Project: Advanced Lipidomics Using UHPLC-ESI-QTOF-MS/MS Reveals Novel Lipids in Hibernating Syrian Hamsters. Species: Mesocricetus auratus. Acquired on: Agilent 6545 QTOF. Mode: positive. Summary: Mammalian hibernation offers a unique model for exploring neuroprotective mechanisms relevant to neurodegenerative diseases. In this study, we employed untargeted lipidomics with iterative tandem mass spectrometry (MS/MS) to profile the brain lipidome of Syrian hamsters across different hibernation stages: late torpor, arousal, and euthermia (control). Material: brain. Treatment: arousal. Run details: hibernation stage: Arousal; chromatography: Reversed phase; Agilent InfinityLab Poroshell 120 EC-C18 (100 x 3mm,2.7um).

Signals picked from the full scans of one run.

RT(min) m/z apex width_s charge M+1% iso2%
12.07 737.639 1.7e3 4 - - -
12.07 953.734 1.7e3 4 - - -
12.07 608.607 1.7e3 25 - - -
12.07 656.592 1.6e3 5 1 60 -
12.07 660.611 1.4e3 4 - - -
12.07 646.580 1.1e3 6 - - -
12.07 563.467 1.1e3 10 - - -
12.07 256.999 1.0e3 4 - - -
12.07 419.351 7.9e2 21 - - -
12.09 623.572 2.7e3 7 - - -
12.09 677.547 2.4e3 6 - - -
12.09 553.369 1.6e3 12 - - -
12.09 655.563 1.3e3 23 - - -
12.09 558.436 1.1e3 20 - - -
12.09 665.620 9.5e2 18 - - -
12.11 599.460 3.1e3 31 - - -
12.11 807.684 1.9e3 7 - - -
12.11 690.607 1.9e3 5 - - -
12.11 827.699 1.8e3 7 - - -
12.11 758.221 1.0e3 11 - - -
12.11 607.574 9.4e2 18 - - -
12.12 908.633 2.7e3 4 - - -
12.12 801.683 2.4e3 7 - - -
12.12 954.657 2.0e3 4 - - -
12.12 771.646 1.8e3 9 - - -
12.12 936.662 1.7e3 4 - - -
12.12 867.736 1.7e3 13 - - -
12.12 769.665 1.4e3 17 - - -
12.12 128.126 1.3e3 37 - - -
12.12 538.533 1.0e3 14 - - -
12.12 789.620 9.7e2 9 - - -
12.12 754.647 9.5e2 4 - - -
12.12 833.240 8.6e2 9 - - -
12.12 746.562 8.2e2 342 - - -
12.14 674.606 1.9e3 5 - - -
12.14 763.554 1.6e3 7 - - -
12.14 327.201 1.4e3 367 - - -
12.14 298.346 1.3e3 50 - - -
12.14 893.754 1.2e3 12 - - -
12.14 800.248 1.1e3 12 - - -
12.14 386.381 6.7e2 14 - - -
12.16 516.418 3.5e3 40 - - -
12.16 856.676 2.3e3 6 1 62 -
12.16 579.535 2.0e3 6 - - -
12.16 615.570 1.1e3 19 - - -
12.16 540.530 9.1e2 27 - - -
12.16 774.642 7.7e2 4 - - -
12.16 509.496 6.8e2 9 - - -
12.17 613.476 3.3e3 47 - - -
12.17 635.501 3.2e3 4 - - -
12.17 605.550 2.4e3 4 - - -
12.17 538.398 2.0e3 37 - - -
12.17 980.848 1.2e3 12 - - -
12.17 312.362 1.0e3 41 - - -
12.17 767.434 1.0e3 6 - - -
12.17 667.604 9.0e2 6 - - -
12.17 227.175 8.3e2 97 - - -
12.19 794.686 3.6e3 4 - - -
12.19 795.683 2.9e3 13 1 49 -
12.19 551.542 2.6e3 12 - - -
12.19 599.573 2.1e3 5 - - -
12.19 616.585 1.2e3 6 - - -
12.19 846.621 1.1e3 30 - - -
12.19 681.614 9.3e2 12 - - -
12.19 632.580 7.9e2 13 - - -
12.19 631.566 7.4e2 4 - - -
12.21 622.613 3.5e3 4 - - -
12.21 553.530 2.9e3 71 - - -
12.21 644.595 2.7e3 4 - - -
12.21 603.532 2.4e3 4 - - -
12.21 389.397 9.7e2 350 - - -
12.22 823.713 2.3e3 31 - - -
12.22 878.704 2.0e3 5 1 60 -
12.22 803.673 1.7e3 7 - - -
12.22 776.654 1.4e3 7 - - -
12.22 784.664 1.4e3 10 1 79 -
12.22 684.642 1.2e3 4 - - -
12.24 131.162 1.3e3 360 - - -
12.24 674.625 1.3e3 4 - - -
12.24 856.719 1.2e3 4 - - -
12.24 777.665 1.2e3 9 - - -
12.24 799.642 9.6e2 4 - - -
12.24 403.234 9.5e2 100 - - -
12.24 465.388 9.4e2 115 - - -
12.24 679.634 8.7e2 13 - - -
12.24 1087.797 8.7e2 12 1 78 -
12.24 735.623 6.6e2 8 - - -
12.26 842.709 3.4e3 4 - - -
12.26 697.610 3.2e3 12 1 44 -
12.26 790.676 2.4e3 4 - - -
12.26 656.583 2.3e3 10 1 54 -
12.26 772.622 1.9e3 6 1 67 -
12.26 826.696 1.2e3 5 - - -
12.26 653.639 1.2e3 9 - - -
12.26 841.718 1.1e3 13 - - -
12.26 753.668 8.2e2 6 - - -
12.26 851.782 7.6e2 8 - - -
12.26 169.134 7.2e2 5 - - -
12.27 920.311 2.0e3 3 1 83 78
12.27 568.561 1.5e3 20 1 49 -
